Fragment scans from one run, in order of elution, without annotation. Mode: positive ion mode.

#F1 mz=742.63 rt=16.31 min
m/z 689.48 <5>, 675.50 <100>, 657.50 <67>, 639.61 <12>, 461.48 <5>, 449.35 <13>

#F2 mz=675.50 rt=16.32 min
m/z 657.52 <100>, 639.61 <35>, 621.61 <13>, 515.42 <8>, 461.30 <9>, 449.43 <12>, 265.20 <5>

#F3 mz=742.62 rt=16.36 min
m/z 675.55 <100>, 657.52 <75>, 639.58 <13>, 461.46 <5>, 449.32 <13>

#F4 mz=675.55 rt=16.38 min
m/z 657.57 <100>, 639.59 <29>, 621.56 <11>, 515.56 <8>, 461.45 <9>, 449.33 <11>, 405.25 <5>, 265.16 <4>

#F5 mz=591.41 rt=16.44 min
m/z 573.40 <18>, 547.48 <100>, 529.26 <25>, 503.44 <88>, 459.39 <38>, 441.32 <31>, 415.51 <33>, 397.25 <28>, 371.18 <19>, 353.22 <41>, 327.42 <26>, 309.16 <55>, 267.19 <20>, 265.19 <49>, 223.13 <12>, 221.07 <59>, 176.95 <77>, 175.04 <14>

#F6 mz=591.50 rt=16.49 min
m/z 573.37 <11>, 547.46 <93>, 503.37 <100>, 485.37 <13>, 459.35 <24>, 441.40 <17>, 415.43 <44>, 397.33 <41>, 371.23 <17>, 353.29 <41>, 327.22 <18>, 309.16 <49>, 283.12 <17>, 265.21 <39>, 223.13 <14>, 221.14 <45>, 219.10 <17>, 177.02 <50>

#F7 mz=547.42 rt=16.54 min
m/z 529.38 <13>, 503.38 <91>, 485.35 <8>, 459.42 <64>, 441.36 <22>, 415.42 <37>, 397.31 <30>, 371.16 <28>, 353.24 <33>, 327.25 <13>, 311.18 <9>, 309.15 <46>, 283.22 <13>, 265.17 <64>, 223.08 <25>, 221.12 <83>, 177.05 <100>, 175.07 <13>

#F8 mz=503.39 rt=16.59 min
m/z 485.26 <26>, 459.38 <100>, 415.36 <94>, 397.33 <35>, 371.27 <14>, 353.40 <26>, 327.27 <29>, 311.26 <6>, 309.20 <56>, 283.18 <24>, 267.22 <8>, 265.17 <31>, 239.21 <8>, 223.17 <11>, 221.11 <48>, 219.10 <6>, 177.05 <96>, 175.10 <17>

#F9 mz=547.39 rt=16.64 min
m/z 529.45 <10>, 503.35 <100>, 485.22 <12>, 459.37 <97>, 441.47 <17>, 415.30 <19>, 397.12 <43>, 371.35 <25>, 353.21 <41>, 327.20 <27>, 309.23 <65>, 283.17 <31>, 265.16 <62>, 223.15 <8>, 221.08 <61>, 219.06 <12>, 177.04 <94>, 175.13 <12>

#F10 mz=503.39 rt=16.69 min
m/z 485.39 <28>, 459.35 <82>, 415.34 <71>, 397.34 <23>, 371.32 <17>, 353.32 <28>, 327.23 <12>, 311.23 <4>, 309.21 <52>, 283.26 <23>, 267.13 <10>, 265.16 <41>, 239.10 <10>, 223.09 <13>, 221.15 <47>, 219.05 <5>, 177.09 <100>, 175.02 <11>

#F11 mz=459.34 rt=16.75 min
m/z 441.36 <20>, 415.34 <99>, 397.36 <20>, 371.40 <78>, 353.22 <38>, 327.30 <20>, 309.17 <34>, 283.13 <16>, 267.16 <5>, 265.15 <41>, 239.15 <10>, 221.08 <52>, 219.21 <4>, 177.07 <100>, 175.03 <10>, 132.99 <76>

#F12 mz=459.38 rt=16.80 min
m/z 441.27 <12>, 415.46 <66>, 371.42 <68>, 353.26 <31>, 327.25 <28>, 309.24 <49>, 283.14 <19>, 267.14 <5>, 265.19 <44>, 239.23 <14>, 223.04 <7>, 221.13 <43>, 219.11 <7>, 195.00 <5>, 177.08 <100>, 174.95 <7>, 132.98 <65>

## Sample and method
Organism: Celastrus orbiculatus
Acquired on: Thermo LTQ
Dataset: 20200424 Celastrace orbiculatus CBNU
